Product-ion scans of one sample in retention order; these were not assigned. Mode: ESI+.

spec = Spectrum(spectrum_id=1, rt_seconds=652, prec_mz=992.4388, msms={
    157.101: 23,
    183.117: 15,
    185.097: 18,
    185.133: 82,
    209.133: 16,
    211.112: 33,
    213.128: 78,
    237.128: 40,
    239.106: 36,
    241.123: 35,
    243.138: 18,
    245.154: 23,
    253.122: 33,
    263.106: 60,
    265.122: 100,
    266.126: 19,
    275.143: 16,
    281.116: 28,
    283.133: 22,
    290.154: 25,
    300.138: 16,
    308.165: 24,
    311.130: 20,
    318.149: 81,
    319.133: 22,
    325.143: 25,
    328.134: 16,
    336.160: 58,
    346.144: 61,
    347.145: 16,
    364.154: 36,
    378.169: 36,
    396.182: 22,
    406.166: 19,
    484.343: 37,
    502.353: 18
})

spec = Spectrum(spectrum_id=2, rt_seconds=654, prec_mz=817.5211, msms={
    60.046: 86,
    61.049: 2,
    81.071: 1,
    83.087: 1,
    86.061: 1,
    88.077: 71,
    89.080: 3,
    90.056: 3,
    95.086: 2,
    97.102: 2,
    109.102: 1,
    111.117: 1,
    184.074: 8,
    252.269: 3,
    255.268: 1,
    264.269: 2,
    265.250: 2,
    270.279: 4,
    282.279: 62,
    283.283: 11,
    300.290: 100,
    301.293: 20,
    302.296: 2,
    308.294: 2,
    326.306: 8,
    327.309: 2,
    344.316: 99,
    345.319: 19,
    346.323: 2
})

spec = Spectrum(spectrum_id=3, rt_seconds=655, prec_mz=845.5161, msms={
    60.046: 87,
    61.049: 2,
    83.086: 1,
    88.077: 73,
    89.080: 2,
    90.056: 2,
    95.087: 2,
    97.102: 1,
    252.269: 2,
    264.268: 3,
    265.252: 2,
    270.279: 4,
    282.279: 59,
    283.283: 10,
    300.290: 98,
    301.293: 17,
    308.295: 2,
    326.306: 9,
    344.316: 100,
    345.320: 18
})

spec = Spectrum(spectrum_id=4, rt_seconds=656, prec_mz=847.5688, msms={
    60.046: 97,
    61.049: 3,
    83.086: 2,
    88.077: 85,
    89.080: 5,
    90.056: 2,
    95.086: 2,
    97.102: 2,
    135.081: 2,
    252.269: 4,
    264.269: 2,
    270.279: 4,
    271.281: 1,
    282.279: 58,
    283.283: 18,
    284.285: 2,
    300.290: 100,
    301.293: 31,
    302.296: 4,
    308.295: 3,
    326.306: 8,
    327.309: 3,
    344.316: 97,
    345.320: 33,
    346.323: 5,
    375.047: 2,
    496.192: 5
})

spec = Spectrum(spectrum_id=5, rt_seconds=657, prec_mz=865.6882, msms={
    88.077: 49,
    135.081: 2,
    270.279: 1,
    282.279: 29,
    283.283: 5,
    300.290: 55,
    301.293: 12,
    326.306: 5,
    327.309: 1,
    337.254: 4,
    344.316: 100,
    345.320: 21,
    346.323: 2,
    376.259: 2,
    391.044: 1,
    468.348: 4,
    496.193: 2
})

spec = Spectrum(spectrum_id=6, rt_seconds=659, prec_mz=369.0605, msms={
    205.050: 1,
    293.081: 1,
    309.112: 1,
    325.108: 2,
    327.122: 2,
    329.102: 14,
    338.079: 16,
    341.065: 8,
    342.070: 1,
    353.102: 29,
    369.061: 100
})

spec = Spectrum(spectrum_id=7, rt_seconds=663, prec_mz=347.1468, msms={
    60.045: 100,
    61.049: 11,
    88.077: 49,
    89.080: 14,
    115.075: 5,
    235.111: 4,
    237.127: 11,
    253.272: 5,
    263.107: 28,
    264.110: 6,
    265.122: 27,
    265.272: 4,
    266.125: 6,
    271.282: 6,
    273.128: 4,
    275.141: 5,
    282.280: 6,
    283.283: 53,
    284.285: 8,
    290.153: 13,
    300.290: 5,
    301.122: 4,
    301.293: 44,
    302.154: 20,
    302.296: 7,
    303.125: 11,
    304.131: 4,
    309.297: 3,
    318.149: 56,
    319.154: 18,
    327.308: 4,
    328.134: 4,
    331.120: 27,
    332.122: 5,
    345.320: 16,
    347.145: 9
})

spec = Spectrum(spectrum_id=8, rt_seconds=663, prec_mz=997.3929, msms={
    76.040: 3,
    132.103: 6,
    154.048: 2,
    185.133: 2,
    209.133: 2,
    213.128: 2,
    227.144: 2,
    252.047: 2,
    265.122: 3,
    267.136: 8,
    268.139: 2,
    319.243: 6,
    332.110: 14,
    333.114: 2,
    335.125: 7,
    337.252: 13,
    338.256: 6,
    342.096: 2,
    344.317: 2,
    352.152: 3,
    360.106: 6,
    385.273: 3,
    401.134: 5,
    418.162: 13,
    419.163: 3,
    436.173: 5,
    450.187: 2,
    468.347: 11,
    469.350: 6,
    478.183: 4,
    496.194: 100,
    497.197: 25,
    498.200: 2,
    524.188: 28,
    525.190: 8,
    526.244: 14
})

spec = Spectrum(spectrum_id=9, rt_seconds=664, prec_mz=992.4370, msms={
    157.101: 19,
    185.133: 85,
    211.112: 31,
    213.128: 67,
    237.127: 50,
    239.106: 54,
    241.122: 25,
    243.138: 17,
    245.154: 23,
    253.122: 20,
    263.107: 56,
    265.123: 100,
    266.125: 22,
    267.138: 17,
    275.142: 19,
    281.117: 20,
    290.155: 17,
    293.117: 23,
    300.138: 28,
    301.146: 20,
    302.154: 24,
    303.136: 16,
    318.149: 86,
    319.127: 26,
    325.143: 19,
    328.133: 27,
    336.159: 48,
    346.144: 62,
    360.159: 20,
    364.154: 37,
    378.169: 31,
    382.166: 17,
    396.180: 19,
    406.167: 31,
    496.194: 18,
    618.380: 23
})

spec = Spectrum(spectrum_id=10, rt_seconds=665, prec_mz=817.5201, msms={
    60.046: 94,
    86.061: 2,
    88.077: 74,
    89.080: 3,
    90.056: 2,
    95.086: 3,
    97.102: 2,
    184.074: 10,
    252.269: 2,
    264.269: 2,
    270.279: 5,
    282.279: 64,
    283.282: 11,
    300.290: 100,
    301.293: 19,
    302.297: 2,
    308.294: 2,
    326.306: 8,
    327.309: 2,
    344.316: 96,
    345.319: 20,
    346.322: 2
})

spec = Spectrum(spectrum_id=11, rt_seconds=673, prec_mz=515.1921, msms={
    71.086: 3,
    73.066: 5,
    101.060: 2,
    115.076: 7,
    117.055: 3,
    135.081: 4,
    151.039: 100,
    152.043: 9,
    161.096: 1,
    173.096: 16,
    174.100: 2,
    185.133: 1,
    191.106: 3,
    207.065: 4,
    213.128: 3,
    229.081: 1,
    233.044: 6,
    233.117: 6,
    239.107: 3,
    249.076: 13,
    250.079: 2,
    251.055: 2,
    271.097: 2,
    305.154: 2,
    311.091: 11,
    312.095: 2,
    317.228: 2,
    318.150: 1,
    335.237: 5,
    339.086: 8,
    340.090: 2,
    353.065: 2,
    353.248: 1,
    355.263: 5,
    356.266: 1,
    357.097: 4
})

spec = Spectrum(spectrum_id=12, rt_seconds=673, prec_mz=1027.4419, msms={
    182.043: 1,
    185.133: 1,
    213.128: 1,
    262.031: 3,
    267.135: 13,
    268.140: 1,
    272.089: 1,
    280.043: 3,
    320.076: 1,
    335.124: 7,
    336.127: 3,
    352.149: 2,
    360.105: 18,
    361.107: 5,
    362.158: 2,
    370.088: 4,
    385.274: 3,
    390.166: 1,
    401.136: 3,
    418.162: 9,
    419.162: 3,
    436.173: 11,
    437.175: 3,
    478.180: 3,
    496.195: 5,
    497.197: 1,
    498.247: 4,
    506.173: 3,
    508.234: 2,
    524.189: 100,
    525.192: 42,
    526.244: 70,
    527.246: 14,
    528.247: 1,
    555.258: 9
})

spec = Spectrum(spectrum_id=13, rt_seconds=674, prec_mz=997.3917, msms={
    182.042: 1,
    211.113: 1,
    213.128: 1,
    252.048: 1,
    262.032: 1,
    265.121: 1,
    267.135: 13,
    268.137: 1,
    272.088: 3,
    280.041: 3,
    294.122: 1,
    332.110: 4,
    335.126: 9,
    337.142: 2,
    352.152: 3,
    360.104: 19,
    361.107: 4,
    370.089: 3,
    390.167: 3,
    401.136: 5,
    416.145: 4,
    417.145: 1,
    418.162: 14,
    419.162: 3,
    436.173: 24,
    437.175: 3,
    478.183: 5,
    489.150: 1,
    496.194: 51,
    497.196: 11,
    497.345: 2,
    498.249: 2,
    506.178: 4,
    524.189: 100,
    525.192: 31,
    526.243: 32
})

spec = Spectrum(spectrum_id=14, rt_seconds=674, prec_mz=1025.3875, msms={
    157.050: 2,
    213.128: 2,
    258.098: 3,
    267.136: 6,
    280.043: 3,
    335.126: 7,
    352.151: 2,
    360.105: 20,
    361.110: 3,
    370.091: 2,
    390.167: 2,
    401.136: 3,
    418.162: 8,
    419.163: 2,
    436.173: 6,
    478.184: 2,
    506.178: 4,
    524.189: 100,
    525.192: 23,
    526.245: 12
})

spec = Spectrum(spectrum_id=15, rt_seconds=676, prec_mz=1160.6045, msms={
    119.073: 3,
    134.097: 100,
    135.101: 7,
    143.086: 2,
    180.102: 2,
    209.118: 2,
    216.139: 9,
    234.149: 3,
    244.133: 9,
    262.144: 15,
    263.148: 2,
    395.233: 11,
    396.238: 3,
    423.228: 2,
    638.332: 2
})

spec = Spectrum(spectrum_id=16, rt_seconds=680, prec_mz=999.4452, msms={
    185.132: 3,
    213.127: 4,
    227.105: 2,
    239.091: 3,
    252.048: 2,
    265.122: 2,
    267.136: 9,
    268.139: 2,
    318.149: 2,
    332.110: 12,
    333.114: 2,
    335.125: 15,
    336.128: 4,
    352.152: 5,
    360.106: 8,
    361.108: 2,
    362.156: 4,
    369.204: 3,
    385.273: 10,
    386.275: 2,
    408.178: 2,
    418.162: 5,
    419.161: 2,
    425.104: 3,
    436.173: 7,
    454.184: 3,
    468.200: 3,
    478.180: 3,
    496.194: 85,
    497.197: 27,
    498.189: 3,
    524.189: 32,
    525.193: 17,
    526.242: 100,
    527.244: 30,
    528.247: 3
})

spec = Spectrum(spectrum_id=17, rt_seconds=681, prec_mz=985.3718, msms={
    110.140: 1,
    135.081: 1,
    173.097: 2,
    185.132: 2,
    211.111: 1,
    213.128: 2,
    246.073: 17,
    247.077: 1,
    263.107: 1,
    268.141: 1,
    318.150: 2,
    335.125: 2,
    337.139: 2,
    358.871: 1,
    369.335: 3,
    377.108: 1,
    378.170: 2,
    406.159: 1,
    408.148: 2,
    436.173: 4,
    452.138: 3,
    496.194: 27,
    497.199: 11,
    498.201: 1,
    508.226: 3,
    509.237: 4,
    510.248: 14,
    511.253: 11,
    512.168: 100,
    512.256: 10,
    513.172: 30,
    513.292: 14,
    514.166: 6,
    832.351: 1
})

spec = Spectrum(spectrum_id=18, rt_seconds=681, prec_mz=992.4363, msms={
    157.101: 16,
    170.045: 16,
    185.133: 87,
    209.132: 16,
    211.112: 34,
    213.128: 75,
    237.127: 48,
    239.107: 48,
    241.122: 34,
    243.138: 18,
    245.154: 28,
    253.122: 27,
    258.097: 25,
    263.107: 76,
    265.123: 100,
    266.126: 18,
    267.139: 16,
    275.143: 15,
    281.117: 26,
    290.154: 25,
    293.117: 17,
    300.140: 23,
    301.149: 20,
    308.163: 16,
    318.149: 91,
    319.134: 21,
    325.145: 19,
    328.133: 27,
    336.160: 62,
    346.144: 73,
    360.160: 17,
    364.155: 41,
    378.170: 32,
    389.162: 20,
    396.181: 21,
    406.164: 17
})

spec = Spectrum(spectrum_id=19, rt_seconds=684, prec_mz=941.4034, msms={
    154.048: 2,
    162.017: 6,
    185.133: 2,
    195.100: 2,
    213.129: 2,
    222.037: 18,
    241.122: 2,
    263.106: 1,
    267.136: 3,
    281.119: 2,
    307.189: 5,
    309.146: 1,
    311.162: 15,
    312.166: 2,
    318.150: 2,
    332.112: 5,
    335.125: 18,
    336.126: 4,
    336.159: 17,
    337.140: 35,
    338.145: 6,
    407.276: 17,
    408.179: 49,
    408.280: 4,
    409.181: 11,
    418.165: 1,
    467.298: 53,
    467.363: 2,
    468.199: 100,
    468.298: 12,
    469.202: 30,
    469.305: 2,
    478.184: 2,
    496.194: 55,
    497.197: 18,
    498.200: 3
})

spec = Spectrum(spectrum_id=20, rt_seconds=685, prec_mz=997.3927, msms={
    184.004: 4,
    185.133: 2,
    195.027: 2,
    213.128: 3,
    239.089: 3,
    252.047: 3,
    265.122: 2,
    267.135: 11,
    268.139: 2,
    280.043: 2,
    332.110: 12,
    333.113: 2,
    335.125: 21,
    336.128: 5,
    337.142: 2,
    342.094: 3,
    352.152: 9,
    353.153: 2,
    360.105: 16,
    361.108: 2,
    370.090: 2,
    390.169: 2,
    408.178: 4,
    418.162: 8,
    419.163: 2,
    436.173: 7,
    437.176: 2,
    468.197: 4,
    478.183: 5,
    496.194: 100,
    497.197: 27,
    498.199: 3,
    506.178: 3,
    524.189: 83,
    525.193: 23,
    526.249: 10
})

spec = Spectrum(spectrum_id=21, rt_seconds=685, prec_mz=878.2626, msms={
    107.011: 1,
    135.081: 2,
    154.047: 2,
    167.032: 1,
    168.064: 1,
    173.097: 1,
    209.117: 2,
    222.064: 2,
    239.090: 3,
    252.048: 4,
    267.136: 8,
    268.139: 1,
    292.080: 1,
    332.110: 17,
    333.113: 3,
    335.126: 15,
    336.128: 3,
    337.139: 1,
    342.094: 4,
    352.152: 5,
    390.169: 1,
    401.137: 1,
    405.058: 10,
    406.060: 2,
    408.179: 1,
    418.162: 6,
    419.163: 1,
    436.173: 4,
    437.177: 1,
    450.188: 1,
    468.201: 4,
    478.183: 4,
    479.186: 1,
    496.194: 100,
    497.197: 29,
    498.199: 4
})

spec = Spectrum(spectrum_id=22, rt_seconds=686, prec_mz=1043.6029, msms={
    185.133: 15,
    211.112: 6,
    213.128: 14,
    237.127: 9,
    239.107: 9,
    241.122: 6,
    243.139: 5,
    245.154: 7,
    263.107: 17,
    265.123: 22,
    266.125: 5,
    267.137: 5,
    279.102: 5,
    318.149: 26,
    325.141: 6,
    328.134: 8,
    335.237: 46,
    336.159: 13,
    336.241: 11,
    346.144: 13,
    347.147: 5,
    353.247: 34,
    354.250: 10,
    364.156: 11,
    378.169: 10,
    383.076: 6,
    396.180: 7,
    427.284: 100,
    428.288: 29,
    445.295: 47,
    446.296: 12,
    496.195: 16,
    517.353: 43,
    518.355: 14,
    571.289: 5,
    600.253: 8
})

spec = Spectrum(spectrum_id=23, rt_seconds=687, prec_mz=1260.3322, msms={
    134.096: 2,
    267.135: 2,
    332.110: 5,
    335.126: 4,
    383.076: 3,
    404.051: 1,
    405.058: 100,
    406.062: 19,
    418.162: 2,
    436.171: 1,
    478.182: 1,
    496.194: 37,
    497.198: 10,
    877.019: 2,
    878.013: 2
})

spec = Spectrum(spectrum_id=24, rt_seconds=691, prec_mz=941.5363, msms={
    183.117: 7,
    185.133: 34,
    211.112: 12,
    213.128: 29,
    237.127: 19,
    239.106: 18,
    241.122: 15,
    245.154: 15,
    253.121: 8,
    263.107: 32,
    264.110: 7,
    265.123: 42,
    266.125: 9,
    281.118: 9,
    283.131: 8,
    290.153: 9,
    293.116: 8,
    300.138: 11,
    301.145: 9,
    318.149: 43,
    325.144: 9,
    328.134: 14,
    336.160: 28,
    337.252: 6,
    346.144: 29,
    355.264: 100,
    356.266: 23,
    360.158: 7,
    364.154: 18,
    373.272: 13,
    378.169: 23,
    383.074: 11,
    396.179: 13,
    405.057: 7,
    415.282: 8,
    456.200: 7
})

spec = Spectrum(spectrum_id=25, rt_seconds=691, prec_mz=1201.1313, msms={
    383.076: 2,
    405.058: 3,
    776.041: 2,
    789.055: 2,
    790.057: 2,
    791.064: 2,
    800.047: 1,
    801.047: 2,
    803.035: 5,
    804.038: 4,
    805.042: 2,
    817.062: 5,
    818.061: 12,
    819.064: 100,
    820.067: 48,
    821.066: 15,
    836.067: 5,
    837.069: 3
})

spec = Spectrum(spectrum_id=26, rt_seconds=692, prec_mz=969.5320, msms={
    185.132: 64,
    211.112: 25,
    213.128: 61,
    237.128: 34,
    239.108: 32,
    241.122: 34,
    245.153: 29,
    263.107: 75,
    265.123: 100,
    266.125: 21,
    267.137: 26,
    281.118: 27,
    300.138: 22,
    301.145: 21,
    318.149: 83,
    328.134: 31,
    335.125: 25,
    336.160: 45,
    337.140: 19,
    346.144: 75,
    350.120: 19,
    355.263: 86,
    364.155: 39,
    378.170: 31,
    379.156: 19,
    383.076: 32,
    389.161: 39,
    396.179: 19,
    406.164: 30,
    424.175: 19,
    434.159: 22,
    484.197: 28,
    496.194: 69,
    497.198: 20,
    524.189: 54,
    525.192: 21
})

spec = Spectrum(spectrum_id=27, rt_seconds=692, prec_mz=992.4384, msms={
    117.055: 100,
    185.133: 29,
    209.133: 5,
    211.112: 10,
    213.127: 24,
    237.127: 17,
    239.107: 14,
    241.121: 11,
    243.138: 6,
    245.153: 11,
    253.122: 10,
    263.107: 28,
    265.122: 39,
    281.117: 12,
    290.154: 9,
    300.138: 11,
    301.146: 10,
    302.152: 5,
    308.163: 5,
    318.149: 33,
    325.142: 11,
    328.133: 12,
    336.160: 18,
    346.145: 24,
    353.248: 12,
    355.264: 62,
    356.266: 22,
    364.154: 14,
    373.275: 5,
    378.170: 10,
    383.076: 31,
    384.079: 10,
    389.161: 11,
    406.165: 5,
    487.303: 9,
    612.267: 28
})

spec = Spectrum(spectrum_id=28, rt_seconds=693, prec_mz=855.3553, msms={
    383.076: 46,
    384.079: 10,
    405.058: 100,
    406.061: 19,
    407.062: 3,
    413.266: 38,
    414.269: 9,
    473.287: 72,
    474.290: 21,
    819.063: 8,
    820.062: 3
})

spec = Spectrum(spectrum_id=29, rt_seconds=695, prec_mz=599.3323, msms={
    100.113: 2,
    101.060: 2,
    105.071: 1,
    134.097: 100,
    135.082: 2,
    135.100: 9,
    170.079: 2,
    218.154: 21,
    219.157: 4,
    246.149: 22,
    247.152: 3,
    268.145: 1,
    383.076: 3,
    402.049: 1,
    410.035: 2
})

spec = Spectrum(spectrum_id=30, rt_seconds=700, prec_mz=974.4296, msms={
    383.076: 14,
    384.080: 2,
    402.049: 9,
    405.058: 9,
    406.062: 2,
    411.055: 6,
    592.361: 100,
    593.364: 41,
    594.364: 4,
    803.095: 3,
    821.107: 4,
    822.103: 2
})

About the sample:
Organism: Fusarium fujikuroi
MS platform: Q Exactive
Material: culture extract
Medium: low-nitrogen ICI medium (6 mM NH4NO3)
Treatment: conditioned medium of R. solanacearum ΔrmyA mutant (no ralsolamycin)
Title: Fusarium
